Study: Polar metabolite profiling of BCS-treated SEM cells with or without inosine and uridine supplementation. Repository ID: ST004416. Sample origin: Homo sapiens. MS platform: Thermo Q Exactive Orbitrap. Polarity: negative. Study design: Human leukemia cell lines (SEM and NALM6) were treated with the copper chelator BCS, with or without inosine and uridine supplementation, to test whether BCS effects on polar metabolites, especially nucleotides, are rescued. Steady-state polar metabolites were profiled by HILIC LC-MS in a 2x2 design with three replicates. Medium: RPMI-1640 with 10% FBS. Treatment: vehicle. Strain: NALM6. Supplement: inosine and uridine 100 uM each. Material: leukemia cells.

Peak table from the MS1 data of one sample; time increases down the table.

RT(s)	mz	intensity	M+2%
810	336.327	5.9e4	-
810	199.026	4.2e4	-
810	183.031	3.8e4	-
811	315.000	8.1e4	-
811	385.042	7.7e4	-
811	311.005	5.5e4	-
811	224.907	4.8e4	-
811	333.019	3.5e4	-
811	126.987	2.8e4	-
811	188.021	2.7e4	-
813	395.046	7.2e4	-
813	391.052	3.9e4	-
813	138.972	2.8e4	-
814	273.025	3.1e5	-
814	197.997	6.7e4	-
814	311.880	4.2e4	-
814	100.012	4.1e4	-
814	222.983	4.0e4	-
815	259.009	3.3e5	-
815	394.944	5.3e4	-
815	180.959	4.0e4	-
815	82.961	3.6e4	-
815	204.031	2.5e4	-
816	89.024	8.7e5	-
816	380.047	1.2e5	-
816	394.938	8.4e4	-
816	151.052	3.6e4	-
816	492.932	3.5e4	-
816	151.005	3.5e4	-
816	169.027	2.8e4	-
816	547.074	2.7e4	-
817	127.005	9.6e5	-
817	175.018	9.1e4	-
817	479.048	6.3e4	-
817	445.062	4.6e4	-
819	336.057	2.4e5	-
819	312.008	1.4e5	-
819	210.034	3.3e4	-
819	205.000	2.9e4	-
820	241.036	6.4e4	-
820	370.042	5.1e4	-
820	259.921	3.8e4	-
820	225.041	3.1e4	-
821	286.028	6.1e4	-
821	204.914	4.1e4	-
821	381.031	3.4e4	-
821	265.148	2.9e4	-
821	370.022	2.7e4	-
822	347.048	8.5e4	-
822	197.997	6.7e4	-
822	255.015	3.7e4	-
822	116.008	3.4e4	-
823	175.087	4.0e4	-
823	398.967	3.9e4	-
823	403.032	3.5e4	-
823	329.015	3.3e4	-
823	277.020	3.3e4	-
823	146.026	3.2e4	-
823	281.248	3.1e4	-
825	112.990	2.8e5	-
825	317.015	1.6e5	-
825	282.994	4.1e4	-
825	200.009	4.1e4	-
825	225.005	4.0e4	-
825	92.027	3.4e4	-
825	165.032	3.1e4	-
826	285.025	5.0e5	-
826	369.008	8.5e4	-
826	531.976	5.0e4	-
826	463.072	4.2e4	-
826	556.974	4.1e4	-
826	182.995	3.3e4	-
826	151.041	2.9e4	-
827	89.024	9.2e5	-
827	174.014	7.4e4	-
827	347.008	6.6e4	-
827	231.051	5.8e4	-
827	166.959	3.4e4	-
827	243.015	3.1e4	-
828	333.047	2.6e5	-
828	335.008	1.4e5	-
828	350.034	3.7e4	-
828	411.963	3.5e4	-
828	164.985	3.2e4	-
828	171.001	2.9e4	-
829	271.009	1.5e5	-
829	541.067	1.4e5	-
829	140.984	6.9e4	-
829	229.036	5.5e4	-
829	398.956	3.3e4	-
829	123.058	3.3e4	-
831	319.013	2.1e5	-
831	173.047	4.6e4	-
831	359.062	4.5e4	-
831	235.171	3.3e4	-
831	241.218	3.0e4	-
831	289.029	2.9e4	-
831	195.031	2.7e4	-
832	387.057	3.7e4	-
832	204.031	3.5e4	-
832	135.058	3.4e4	-
832	184.026	3.1e4	-
833	426.022	3.4e4	-
834	102.020	2.8e4	-
834	210.932	2.7e4	-
835	293.053	8.3e4	-
835	315.036	6.2e4	-
835	245.087	5.5e4	-
835	253.002	4.7e4	-
835	174.964	4.3e4	-
835	334.050	3.8e4	-
835	251.470	2.7e4	-
835	221.083	2.5e4	-
836	226.997	4.0e5	39
836	444.025	6.2e4	-
836	459.042	3.5e4	-
836	210.984	3.2e4	-
836	211.061	3.0e4	-
836	415.052	2.5e4	-
838	131.084	7.3e5	-
838	174.103	5.0e4	-
838	229.987	4.0e4	-
839	195.087	2.6e5	-
839	178.061	1.2e5	-
839	369.198	7.8e4	-
839	197.980	4.6e4	-
839	330.980	3.3e4	-
839	155.011	3.1e4	-
839	265.148	2.8e4	-
839	236.005	2.6e4	-
840	183.114	1.3e6	-
840	138.095	2.3e5	-
840	196.977	1.4e5	-
840	175.020	7.6e4	-
840	208.987	6.2e4	-
840	379.206	5.5e4	-
840	130.016	4.0e4	-
840	187.072	3.7e4	-
840	239.141	3.5e4	-
840	100.012	3.5e4	-
840	211.019	3.3e4	-
840	477.052	2.8e4	-
841	235.079	8.7e4	-
841	156.079	7.1e4	-
841	360.478	4.3e4	-
841	303.062	3.7e4	-
841	213.085	2.8e4	-
841	179.036	2.7e4	-
842	210.973	8.7e4	-
842	280.982	6.2e4	-
842	274.950	6.0e4	-
842	394.944	5.9e4	-
842	182.110	5.4e4	-
842	188.021	3.4e4	-
842	126.987	3.0e4	-
842	391.180	2.9e4	-
842	287.004	2.8e4	-
844	205.095	1.1e5	-
844	175.036	8.0e4	-
844	301.051	6.4e4	-
844	203.021	5.0e4	-
844	381.031	3.8e4	-
845	444.928	3.7e4	-
845	182.994	3.5e4	-
845	394.999	3.2e4	-
845	100.004	3.1e4	-
845	359.026	2.6e4	-
845	268.046	2.5e4	-
846	371.462	5.2e4	-
846	465.052	4.7e4	-
846	398.957	4.3e4	-
846	263.475	3.6e4	-
846	143.036	3.1e4	-
847	175.088	3.9e4	-
847	187.062	3.5e4	-
847	215.986	3.0e4	-
847	276.932	3.0e4	-
848	89.024	8.3e5	-
848	442.932	2.2e5	-
848	562.972	1.7e5	-
848	254.016	1.2e5	-
848	417.067	7.5e4	-
848	175.036	3.7e4	-
848	124.005	3.3e4	-
848	202.073	3.1e4	-
848	224.057	2.8e4	-
848	201.041	2.7e4	-
848	130.052	2.5e4	-
848	468.959	2.5e4	-
849	116.930	4.2e5	-
849	134.896	1.0e5	-
849	197.997	5.2e4	-
849	199.026	3.3e4	-
849	118.024	3.1e4	-
849	206.031	3.1e4	-
849	155.011	3.0e4	-
849	136.995	2.6e4	-
851	259.046	2.7e5	-
851	207.016	4.4e4	-
851	159.067	3.8e4	-
